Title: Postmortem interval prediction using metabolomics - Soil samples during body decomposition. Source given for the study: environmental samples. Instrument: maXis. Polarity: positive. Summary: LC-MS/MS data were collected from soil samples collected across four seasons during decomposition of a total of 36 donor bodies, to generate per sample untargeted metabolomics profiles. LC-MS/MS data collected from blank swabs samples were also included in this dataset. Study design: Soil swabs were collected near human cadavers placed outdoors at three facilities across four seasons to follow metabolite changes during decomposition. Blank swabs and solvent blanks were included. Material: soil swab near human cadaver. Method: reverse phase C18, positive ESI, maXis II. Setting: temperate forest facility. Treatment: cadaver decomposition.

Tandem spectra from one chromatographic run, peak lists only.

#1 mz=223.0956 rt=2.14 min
197.063 999
202.000 746
179.132 733
177.156 719
81.076 679
206.076 679
109.030 546
183.125 546
221.069 519
195.065 506
199.056 480
197.002 439

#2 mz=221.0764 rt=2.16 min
221.073 999
105.036 181
205.069 165
204.090 117
179.045 99
181.036 59

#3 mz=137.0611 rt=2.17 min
137.061 999
136.115 350

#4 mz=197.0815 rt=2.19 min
139.069 999
97.060 795
151.033 795
125.062 782
180.065 722
179.059 674
121.065 662
181.087 554
137.060 542
105.035 518
95.046 470
125.027 457
181.069 457
99.045 265
152.004 132

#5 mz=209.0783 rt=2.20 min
209.077 999
105.033 208
149.061 196
105.013 77
194.057 75
163.046 64
167.012 50
181.092 30
194.009 12

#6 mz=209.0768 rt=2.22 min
209.077 999
149.057 109
113.957 60
191.113 58
105.034 35
166.060 35
169.126 34
143.995 28
178.056 21

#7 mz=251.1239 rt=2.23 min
251.127 999
209.081 137
193.015 128
217.095 105
137.057 95
115.036 93
180.022 81
193.045 81
235.067 74
188.990 70
130.162 25

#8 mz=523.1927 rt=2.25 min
337.101 999
338.101 173
337.052 145
283.141 123
342.108 112
209.046 99
167.104 92
209.079 85
275.059 82
261.039 80
317.087 77
185.036 69
433.031 68
377.169 67
149.038 65
95.014 64
307.142 59
185.069 58
337.155 56
366.142 56
504.143 56
174.093 55

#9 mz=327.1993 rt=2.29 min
327.197 999
177.113 133
89.058 124
133.085 116
169.071 105
239.147 101
107.047 89
134.084 89
173.055 87
259.101 74
169.093 71
239.038 67
267.150 65
149.056 64
218.995 63
261.144 58
231.102 57
257.063 54
274.085 53
239.075 52
265.108 52
305.306 52

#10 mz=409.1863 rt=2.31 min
391.187 999
367.118 747
195.102 684
323.226 612
339.208 513
337.090 495
135.114 450
284.168 441
285.116 423
339.167 405
265.068 396
358.098 387
391.091 378
403.153 369
392.144 360
225.002 351
407.203 324
392.181 315
209.061 297
217.076 288
250.166 288
361.021 288

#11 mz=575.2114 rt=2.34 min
365.136 999
337.096 442
366.150 261
337.062 220
262.110 185
261.107 178
233.071 134
366.100 109
375.115 107
338.113 99
189.057 90
539.183 89
279.120 87
339.122 85
127.046 83
299.114 83
165.092 78
527.237 73
554.278 72
379.045 71
341.128 69
231.068 65

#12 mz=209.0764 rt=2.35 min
209.075 999
193.081 119
149.056 113
109.028 103
131.964 67
190.127 59
189.116 50
191.056 43
105.035 33

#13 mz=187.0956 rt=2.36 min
187.093 999
169.083 687
123.080 270
151.068 248
170.113 178
110.062 167
105.065 145

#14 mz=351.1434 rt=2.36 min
349.182 999
239.104 558
283.103 476
256.107 372
315.115 372
184.087 307
264.987 285
315.080 285
209.088 281
193.082 277
211.114 264
211.065 225
107.082 208
319.051 208
238.895 203
333.047 203
95.083 199
193.067 199
271.090 199
327.157 182
332.205 173
291.122 164

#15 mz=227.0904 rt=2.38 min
181.046 999
209.078 337
123.043 238
155.075 185
182.049 162
209.148 157
139.103 134
211.100 132
121.068 129
167.070 121
210.145 121
169.019 116
112.035 114
162.063 114
127.095 104
140.042 104
211.067 101
99.068 99
153.038 94
209.128 89
114.028 83
149.944 51

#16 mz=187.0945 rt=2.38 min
187.092 999
169.093 197
151.081 183
141.093 181
146.970 123
181.007 123
124.078 107
123.077 102
123.065 100
159.105 72

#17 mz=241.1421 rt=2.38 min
165.082 999
225.036 693
215.063 680
195.104 666
144.146 638
217.067 597
95.086 569
233.063 569
111.139 180

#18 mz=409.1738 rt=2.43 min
407.186 999
154.066 233
407.121 190
350.205 188
233.024 154
225.071 145
339.300 145
253.097 140
103.023 134
363.105 131
136.086 127
339.148 125
275.094 122
175.037 118
277.080 113
247.139 111
268.087 109
376.120 106
211.097 104
235.126 104
250.076 102
357.227 102

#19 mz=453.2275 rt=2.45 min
453.224 999
435.209 148
451.210 146
233.069 136
415.198 96
373.215 92
331.158 86
327.216 80
271.092 79
273.019 79
181.043 76
211.067 76
295.092 76
436.177 76
255.066 74
393.203 69
413.300 69
331.116 68
433.203 68
237.088 66
393.143 66
247.115 62

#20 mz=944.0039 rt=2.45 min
944.013 999
267.066 314
320.947 294
274.119 269
283.131 264
430.674 260
663.145 250
633.085 245
902.007 220
235.048 215
398.959 215
553.993 201
227.035 186
229.015 157
507.154 152
782.192 152
930.539 132
424.110 122
593.132 122
647.047 118
688.251 113
934.402 108

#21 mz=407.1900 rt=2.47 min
407.190 999
249.105 208
172.971 175
339.229 156
251.113 132
371.174 132
235.087 129
94.066 127
404.990 125
110.037 117
329.102 117
349.187 117
382.062 105
151.037 98
340.221 93
127.053 89
182.088 89
339.182 86
375.153 84
313.119 81
370.269 81
251.093 77

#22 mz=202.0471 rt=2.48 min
202.048 999
87.029 267
196.033 252
175.109 213
97.098 194
114.102 128
183.087 128

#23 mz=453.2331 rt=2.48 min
453.236 999
435.216 385
451.198 337
451.225 306
437.211 237
376.125 198
391.247 161
363.097 142
239.096 140
339.025 140
330.099 129
390.203 129
281.100 127
331.236 124
263.164 121
279.104 121
371.093 121
283.147 119
205.021 116
259.040 116
293.102 111
239.063 108

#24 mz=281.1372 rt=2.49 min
281.133 999
265.137 146
227.078 92
125.138 90
181.160 87
265.270 86
124.086 84
153.117 82
279.104 81
245.230 75
263.231 71
158.001 70
265.022 70
205.122 63
111.111 59
260.129 55
199.183 54
263.205 49
279.158 44
237.045 30
169.087 24
265.108 17

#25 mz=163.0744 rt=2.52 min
105.035 999
163.071 591
131.036 177
106.199 47

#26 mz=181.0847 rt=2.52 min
181.081 999
159.978 183
125.036 133
113.966 127
163.113 127
116.001 124
97.064 86
163.040 79
109.097 34

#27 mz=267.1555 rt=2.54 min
267.154 999
249.108 338
251.176 305
251.123 292
197.005 275
241.018 250
250.121 245
198.992 237
249.134 237
173.025 228
239.988 224
244.032 220
207.090 207
265.226 207
209.124 203
261.074 203
189.091 182
239.229 178
250.096 148
215.037 144
143.104 76

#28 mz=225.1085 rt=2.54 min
225.111 999
207.126 207
209.146 142
123.082 137
161.107 132
207.071 125
189.041 118
153.054 102
141.958 93
149.092 74

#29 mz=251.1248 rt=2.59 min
81.075 999
137.062 699
168.108 677
209.074 599
233.134 555
173.051 411
205.072 399
157.123 311
185.103 288

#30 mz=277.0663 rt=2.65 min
277.068 999
237.106 212
213.113 158
130.051 130
261.123 112
129.056 108
218.117 104
181.043 99
261.069 99
179.000 97
249.056 93
195.024 91
181.079 89
259.078 89
215.030 86
255.017 86
241.118 65
93.970 56
275.204 35
238.082 26
233.067 22

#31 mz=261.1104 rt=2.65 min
114.965 999
243.107 842
197.091 808
237.076 673
209.159 651
84.961 629
251.086 629
227.072 606
120.078 595
234.113 595
168.976 561
246.095 561
161.087 528
209.138 494
177.089 483
245.072 472
156.090 427
221.066 427
225.152 427
255.079 416
97.062 303

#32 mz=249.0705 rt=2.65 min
249.071 999
227.088 178
89.058 151
160.091 108
207.052 106
153.099 102
187.068 102
189.032 102
105.074 97
206.105 91
154.053 81
196.814 75
230.134 62

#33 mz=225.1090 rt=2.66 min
209.145 999
207.123 324
123.080 272
207.140 256
165.063 207
126.969 188
149.093 188
95.086 152
109.061 150
191.108 150
121.031 147
127.113 144
165.091 144
223.115 144
209.114 142
167.063 139
189.135 136
137.099 133
153.096 133
163.151 131
99.048 125
144.110 120

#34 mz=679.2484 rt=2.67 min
365.135 999
337.105 516
366.132 232
338.104 96
267.130 56
367.163 36
365.035 26
366.268 25
368.143 24
337.162 23
367.116 23
374.186 22
505.154 20

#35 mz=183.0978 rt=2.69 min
183.098 999
91.029 58
123.108 58
142.947 55
165.087 55
177.966 50
139.099 49
167.109 49
157.024 42
95.086 17

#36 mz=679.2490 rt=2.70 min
365.134 999
337.103 482
338.101 135
366.138 133
367.149 73
249.110 47
365.035 25
163.077 21
338.045 21

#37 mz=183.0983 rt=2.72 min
153.055 999
167.110 656
98.970 585
109.103 474
131.977 474
159.966 414
95.085 373
170.065 262

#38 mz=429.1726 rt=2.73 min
251.121 999
219.103 639
233.117 545
249.114 342
252.128 229
179.059 203
201.087 190
221.118 187
127.074 179
427.118 170
270.067 159
340.188 157
181.073 152
411.166 150
188.018 141
261.072 137
163.038 135
284.778 132
302.111 132
149.055 126
158.988 126
165.043 123

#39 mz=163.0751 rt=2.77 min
163.073 999
105.035 414
92.057 200
106.032 200
145.094 141
148.030 115
105.911 52

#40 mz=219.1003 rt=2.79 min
219.098 999
189.093 500
201.086 227
169.066 200
181.054 143
158.066 141
191.089 132
187.078 118
161.101 116
200.072 111
179.007 98
159.076 91
189.064 91
213.037 89
121.080 88
174.072 88
175.072 88
197.009 75
203.070 75
161.080 73
105.025 52
203.189 32

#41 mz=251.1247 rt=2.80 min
251.124 999
157.062 155
234.124 147
160.994 141
156.100 135
235.112 130
188.074 124
197.007 102
233.150 96
219.088 88
246.062 80
95.051 73
190.112 51

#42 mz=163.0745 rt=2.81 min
163.074 999
105.034 362

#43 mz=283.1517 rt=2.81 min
283.154 999
265.248 280
225.113 253
266.140 225
281.138 200
141.162 186
216.999 186
265.133 170
147.116 154
267.104 154
205.133 147
200.092 142
247.140 140
165.100 138
243.996 138
199.161 135
265.193 129
219.016 126
259.080 119
167.075 117
107.057 115
112.085 108

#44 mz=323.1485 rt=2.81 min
173.101 999
246.014 843
161.086 779
306.253 752
265.100 713
287.144 713
160.049 688
158.996 675
192.144 636
242.005 636
243.022 636
305.134 623
178.096 558
265.234 545
321.108 532
103.038 519
305.188 480
215.009 467
306.146 467
237.108 454
253.072 363
316.081 363

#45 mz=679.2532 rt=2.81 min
365.133 999
337.103 567
366.137 199
338.111 96
367.138 46
365.039 24
425.218 22
337.173 20

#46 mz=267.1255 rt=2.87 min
249.111 999
99.046 223
250.116 203
249.034 109
204.069 95
171.085 77
187.077 75
189.095 64
217.030 64
170.075 63
159.074 62
265.129 62
115.050 61
172.050 61
185.070 61
105.074 59
162.096 59
221.078 58
251.179 55
191.104 54
187.151 52
127.082 51

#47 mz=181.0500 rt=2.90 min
159.974 999
165.054 890
85.027 718
163.064 593

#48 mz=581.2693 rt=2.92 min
267.156 999
337.102 178
268.162 175
338.108 45
267.082 35
317.059 31
365.137 29
265.098 28
265.134 25
269.153 24
265.835 24
339.179 23
244.065 22
365.109 22
191.050 22
241.130 22
249.128 21
369.050 20
265.157 20

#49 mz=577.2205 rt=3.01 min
577.226 999
337.099 213
365.130 176
261.103 66
366.141 64
338.117 34
267.136 28
167.069 27
267.155 26
367.136 26
445.170 25
262.113 24
479.145 20
511.076 16
271.075 16
574.172 15
359.979 15
369.141 15
168.071 14
243.087 13
283.119 13
171.121 13

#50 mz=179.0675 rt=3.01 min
179.070 999
147.042 271
91.056 236
161.065 212
105.073 97
162.056 97
107.045 91
119.056 68

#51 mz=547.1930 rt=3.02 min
337.104 999
338.101 169
233.082 168
307.148 67
339.099 65
337.038 57
234.081 39
291.113 39
545.158 37
285.124 34
368.156 33
338.058 33
115.966 32
404.030 32
292.116 32
540.168 32
336.986 30
438.198 30
336.872 30
246.073 28
249.074 27
431.929 27

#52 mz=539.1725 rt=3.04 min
539.169 999
365.137 282
181.046 184
307.095 182
337.099 165
329.091 146
197.084 143
178.064 118
307.138 118
207.104 110
311.068 109
277.111 105
366.128 91
324.981 88
237.112 82
329.067 79
163.083 76
319.099 76
371.087 75
477.167 75
172.050 72
217.163 68

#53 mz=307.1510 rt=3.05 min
307.148 999
305.133 72
289.096 47
205.106 37
305.248 31
170.085 29
187.052 28
273.123 27
163.097 27
181.067 27
211.061 27
175.105 24
245.132 23
169.097 21
244.052 21
262.092 21
288.177 21
297.039 21
299.131 21
241.077 20
290.210 20
167.087 19

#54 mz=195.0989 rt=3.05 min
195.100 999
121.103 189
149.135 129
150.091 124
149.063 116
172.964 100
169.117 97

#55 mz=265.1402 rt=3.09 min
265.139 999
209.111 73
249.106 50
190.062 48
231.140 37
263.119 34
178.050 32
217.086 29
249.144 29
246.113 25
195.098 22
236.100 22
173.066 21
246.136 21
197.111 21
184.036 20
121.027 19
189.090 19
229.120 18
123.073 16
171.075 16
179.076 16

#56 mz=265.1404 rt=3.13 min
265.139 999
209.110 105
249.115 57
263.124 49
249.149 43
189.128 36
189.116 28
205.083 28
228.126 23
167.108 20
125.099 18
231.063 18
145.080 17
207.097 16
231.092 16
191.051 16
230.142 15
166.094 15
247.098 14
190.062 14
219.093 13
245.143 13

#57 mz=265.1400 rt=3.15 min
265.141 999
249.114 141
209.120 76
167.100 66
205.075 66
91.059 62
165.075 52
169.007 50
135.078 49
231.096 47
145.101 47
204.079 44
179.006 40
232.052 39
263.229 39
118.048 38
161.094 37
229.152 36
203.115 33
213.045 33
163.105 30
249.156 26

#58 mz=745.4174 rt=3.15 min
745.414 999
429.154 358
429.128 340
431.164 217
232.079 192
193.130 181
430.158 181
280.058 177
429.094 168
337.057 165
163.065 159
345.102 159
177.097 156
373.124 148
151.040 145
545.179 139
355.162 134
285.061 132
335.103 130
399.059 130
183.064 125
157.094 123

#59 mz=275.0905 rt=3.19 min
275.091 999
107.049 423
108.051 134
263.130 125
138.100 118
251.078 108
123.084 99
251.062 94
169.043 92
229.074 89
140.121 85
230.122 85
168.999 84
263.016 80
245.063 77
256.059 70
271.114 68
215.114 61
209.119 54
150.070 52
257.134 30

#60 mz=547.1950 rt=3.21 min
337.102 999
338.110 273
233.080 160
339.094 73
335.166 55
389.066 45
233.040 42
293.138 42
337.016 40
349.114 39
195.069 34
355.109 34
235.132 33
378.121 33
331.121 30
339.147 30
338.024 30
231.100 29
335.211 29
193.116 29
365.113 29
533.122 28

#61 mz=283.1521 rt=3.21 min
139.111 999
281.170 813
195.174 799
267.110 657
247.239 642
163.151 592
109.097 585
265.135 571
220.118 500
101.129 492
85.103 485
130.081 471
127.064 464
127.145 464
183.120 457
248.252 457
247.188 435
150.020 421
181.080 421
161.070 414
129.081 385
171.102 385

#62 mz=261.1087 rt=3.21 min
99.047 999
242.116 999
159.113 937
183.143 937
109.102 859
165.133 859
137.126 781
184.138 750
228.129 671
175.020 593
227.174 453
215.023 390
242.063 390
227.202 281

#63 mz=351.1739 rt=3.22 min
351.176 999
349.160 410
333.178 145
210.105 143
223.102 130
349.210 113
329.095 107
339.088 100
247.084 95
259.975 95
95.049 93
219.095 92
215.018 85
283.151 85
295.165 85
307.120 81
252.121 79
259.172 79
317.132 79
179.067 76
181.092 74
190.079 72
